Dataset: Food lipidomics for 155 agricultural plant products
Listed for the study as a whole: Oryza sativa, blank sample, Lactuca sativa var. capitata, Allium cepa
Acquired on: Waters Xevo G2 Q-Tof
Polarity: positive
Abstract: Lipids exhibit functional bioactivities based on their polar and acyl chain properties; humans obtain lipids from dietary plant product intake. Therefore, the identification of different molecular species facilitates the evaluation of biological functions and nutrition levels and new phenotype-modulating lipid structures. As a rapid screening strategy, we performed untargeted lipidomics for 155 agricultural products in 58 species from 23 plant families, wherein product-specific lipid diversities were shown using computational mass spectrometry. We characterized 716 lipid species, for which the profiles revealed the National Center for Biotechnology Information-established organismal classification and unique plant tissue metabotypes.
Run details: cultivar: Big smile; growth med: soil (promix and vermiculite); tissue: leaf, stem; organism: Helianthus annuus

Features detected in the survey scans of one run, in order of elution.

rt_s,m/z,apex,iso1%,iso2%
648,207.159,3.6e2,-,-
648,780.558,3.4e2,-,-
648,392.296,3.6e2,-,-
648,171.143,3.3e2,-,-
649,893.534,5.9e2,-,-
649,129.097,4.9e2,-,-
649,871.569,9.4e2,-,-
649,1215.929,3.3e2,-,-
650,715.527,4.7e2,-,-
650,780.547,3.9e2,-,-
650,688.507,5.9e2,-,-
650,392.285,6.0e2,-,-
650,715.518,4.3e2,-,-
651,712.492,7.6e2,-,-
651,149.933,7.9e2,-,-
651,691.513,5.8e2,-,-
651,989.951,3.7e2,-,-
652,142.122,3.8e2,-,-
652,149.931,9.7e2,-,-
652,716.524,8.9e2,-,-
652,167.030,6.4e2,-,-
652,719.474,4.3e2,-,-
652,872.583,6.1e2,-,-
653,988.929,6.4e2,84,-
653,149.018,4.1e2,-,-
653,715.498,8.2e2,-,-
653,692.520,3.8e2,-,-
653,672.462,3.2e2,-,-
653,183.148,4.3e2,-,-
653,915.864,3.6e2,-,-
654,688.503,4.7e2,-,-
654,716.507,8.2e2,-,-
654,926.882,4.1e2,-,-
654,207.156,3.9e2,-,-
654,893.548,9.6e2,52,-
654,780.564,4.6e2,-,-
654,129.103,4.4e2,-,-
654,872.566,3.5e2,-,-
654,673.494,3.3e2,-,-
654,391.284,1.5e3,-,-
654,677.718,4.9e2,-,-
654,139.121,4.1e2,-,-
655,695.758,8.9e2,-,-
655,147.933,8.8e2,-,-
655,927.901,4.1e2,-,-
655,128.109,3.8e2,-,-
655,678.734,3.8e2,-,-
655,279.153,3.4e2,-,-
655,694.744,1.3e3,-,-
655,695.455,7.7e2,-,-
655,575.495,3.8e2,-,-
655,167.028,3.3e2,-,-
655,190.957,1.2e3,-,-
655,756.552,4.7e2,-,-
655,717.444,3.9e2,-,-
655,710.473,3.5e2,-,-
656,914.864,1.5e3,-,-
656,915.873,1.5e3,-,-
656,988.912,4.3e2,-,-
656,712.514,3.8e2,-,-
656,712.496,9.4e2,40,-
656,716.520,5.7e2,-,-
656,695.475,6.4e2,-,-
656,691.515,5.9e2,-,-
656,183.148,5.0e2,-,-
657,695.745,5.9e2,-,-
657,916.874,3.3e2,-,-
657,715.501,5.5e2,-,-
657,536.441,4.2e2,-,-
657,171.148,3.4e2,-,-
657,894.532,4.6e2,-,-
658,170.128,1.2e3,-,-
658,125.111,3.5e2,-,-
658,915.878,1.2e3,-,-
658,111.089,8.3e2,-,-
658,693.444,3.3e2,-,-
658,914.877,1.2e3,-,-
658,688.494,7.6e2,-,-
658,892.534,4.2e2,-,-
658,392.299,3.4e2,-,-
658,926.893,3.4e2,-,-
659,167.036,3.3e2,-,-
659,714.511,1.4e3,-,-
659,207.161,3.3e2,-,-
660,716.526,5.4e2,63,-
660,688.512,4.2e2,-,-
660,129.100,3.2e2,-,-
660,688.488,5.4e2,-,-
660,169.135,5.6e2,-,-
660,914.889,5.0e2,-,-
661,169.131,9.9e2,-,-
661,183.149,5.0e2,-,-
662,695.459,6.4e2,-,-
662,167.034,4.0e2,-,-
662,717.437,3.9e2,-,-
662,894.530,3.4e2,-,-
662,118.082,4.4e2,-,-
662,147.933,9.4e2,-,-
662,536.433,4.4e2,-,-
662,129.098,3.4e2,-,-
662,872.593,3.6e2,-,-
663,852.843,5.8e2,-,-
663,852.819,4.4e2,-,-
663,717.536,3.5e2,-,-
663,715.520,3.9e2,-,-
663,719.464,3.9e2,-,-
663,338.342,4.8e2,-,-
663,169.128,3.8e2,-,-
663,149.024,8.8e2,-,-
664,171.141,3.5e2,-,-
664,391.284,1.6e3,-,-
664,575.504,4.3e2,-,-
664,894.549,4.3e2,-,-
664,872.576,7.5e2,-,-
665,853.849,3.3e2,-,-
665,713.487,5.3e2,-,-
665,279.157,4.5e2,-,-
665,692.525,3.4e2,-,-
666,149.928,7.4e2,-,-
666,717.434,3.3e2,-,-
667,780.546,3.6e2,-,-
667,712.474,9.6e2,-,-
667,871.580,9.5e2,-,-
667,893.531,7.5e2,-,-
667,155.118,3.4e2,-,-
667,712.497,7.4e2,-,-
667,111.090,5.3e2,-,-
668,536.441,4.1e2,-,-
668,199.169,3.4e2,-,-
669,716.541,4.6e2,-,-
669,715.508,6.0e2,-,-
669,188.959,8.5e2,-,-
670,690.509,1.4e3,-,-
670,695.460,5.2e2,-,-
670,151.125,5.0e2,-,-
670,894.565,4.0e2,-,-
670,125.106,4.1e2,-,-
670,111.093,3.9e2,-,-
670,392.295,3.8e2,-,-
670,717.524,3.4e2,-,-
671,692.514,6.0e2,-,-
671,872.595,4.6e2,32,-
671,207.153,5.2e2,-,-
671,125.109,3.5e2,-,-
671,712.517,5.6e2,-,-
671,139.123,5.0e2,-,-
672,940.905,8.3e2,-,-
672,690.506,1.2e3,-,-
672,688.502,4.4e2,31,-
672,149.023,8.2e2,-,-
672,695.453,3.8e2,-,-
673,713.500,5.1e2,-,-
673,715.447,3.8e2,-,-
674,169.137,5.4e2,-,-
674,241.202,4.2e2,-,-
674,688.484,3.6e2,-,-
674,712.454,3.3e2,-,-
674,716.524,5.7e2,-,-
674,171.150,5.4e2,-,-
674,712.490,1.1e3,-,-
674,893.551,5.2e2,-,-
675,147.934,9.6e2,-,-
675,169.133,7.3e2,-,-
675,118.086,4.1e2,-,-
675,279.158,3.2e2,-,-
675,129.101,3.4e2,-,-
675,719.466,4.4e2,-,-
675,852.844,3.6e2,-,-
675,697.468,3.6e2,-,-
675,692.510,3.8e2,-,-
675,241.206,3.4e2,-,-
676,1194.118,4.7e2,-,-
676,151.126,3.7e2,-,-
676,199.170,4.1e2,-,-
676,696.459,3.4e2,-,-
676,410.379,3.5e2,-,-
677,279.163,5.3e2,-,-
677,147.932,1.3e3,-,-
677,149.937,3.9e2,-,-
677,717.519,3.2e2,-,-
677,872.572,6.5e2,-,-
678,409.382,1.6e3,-,-
678,712.504,9.8e2,-,-
678,149.931,9.3e2,-,-
678,690.513,1.3e3,-,-
678,714.506,1.4e3,-,-
678,695.461,4.2e2,-,-
678,575.515,3.4e2,-,-
679,1244.058,6.7e2,86,-
679,139.124,5.3e2,-,-
679,410.387,4.0e2,-,-
679,717.451,3.4e2,-,-
679,894.536,4.6e2,-,-
680,695.469,7.0e2,-,-
680,716.513,6.9e2,-,-
680,688.486,6.2e2,-,-
680,893.513,4.5e2,-,-
680,111.092,5.5e2,-,-
680,715.511,6.6e2,-,-
680,167.037,4.6e2,-,-
